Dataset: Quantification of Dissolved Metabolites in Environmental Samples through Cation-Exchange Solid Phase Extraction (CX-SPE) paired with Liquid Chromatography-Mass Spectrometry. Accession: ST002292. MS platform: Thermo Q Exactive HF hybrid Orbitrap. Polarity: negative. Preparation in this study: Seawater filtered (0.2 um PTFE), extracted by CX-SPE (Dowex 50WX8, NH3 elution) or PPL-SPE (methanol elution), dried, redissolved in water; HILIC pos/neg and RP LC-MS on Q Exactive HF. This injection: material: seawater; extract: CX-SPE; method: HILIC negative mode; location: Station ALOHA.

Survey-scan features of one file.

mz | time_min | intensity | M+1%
341.109 | 11.98 | 9.3e4 | -
191.056 | 11.98 | 7.5e4 | -
74.961 | 11.98 | 4.3e4 | -
69.008 | 12.01 | 9.5e4 | -
189.040 | 12.01 | 7.0e4 | -
300.905 | 12.01 | 6.0e4 | -
329.125 | 12.01 | 4.9e4 | -
207.992 | 12.03 | 8.4e4 | -
337.907 | 12.04 | 1.5e5 | -
428.851 | 12.04 | 4.7e4 | -
61.115 | 12.08 | 1.4e5 | -
61.027 | 12.11 | 7.0e4 | -
212.134 | 12.11 | 5.0e4 | -
132.029 | 12.13 | 3.0e5 | -
234.933 | 12.13 | 6.8e4 | -
169.052 | 12.13 | 4.5e4 | -
131.082 | 12.13 | 4.4e4 | -
137.024 | 12.16 | 5.0e4 | -
88.039 | 12.17 | 6.0e4 | -
114.506 | 12.17 | 4.5e4 | -
114.004 | 12.19 | 3.3e5 | -
184.020 | 12.19 | 1.0e5 | -
145.967 | 12.19 | 5.8e4 | -
194.940 | 12.21 | 1.6e5 | -
66.009 | 12.23 | 2.2e5 | -
138.066 | 12.23 | 1.7e5 | -
108.019 | 12.23 | 1.5e5 | -
99.019 | 12.23 | 1.5e5 | -
65.997 | 12.23 | 1.4e5 | -
160.062 | 12.23 | 7.3e4 | -
94.004 | 12.23 | 6.7e4 | -
151.062 | 12.23 | 5.0e4 | -
76.987 | 12.23 | 4.8e4 | -
176.046 | 12.23 | 4.4e4 | -
111.970 | 12.24 | 8.4e4 | -
98.966 | 12.24 | 4.3e4 | -
199.018 | 12.26 | 1.7e5 | -
114.935 | 12.29 | 1.0e5 | -
149.024 | 12.29 | 5.9e4 | -
135.067 | 12.32 | 8.8e4 | -
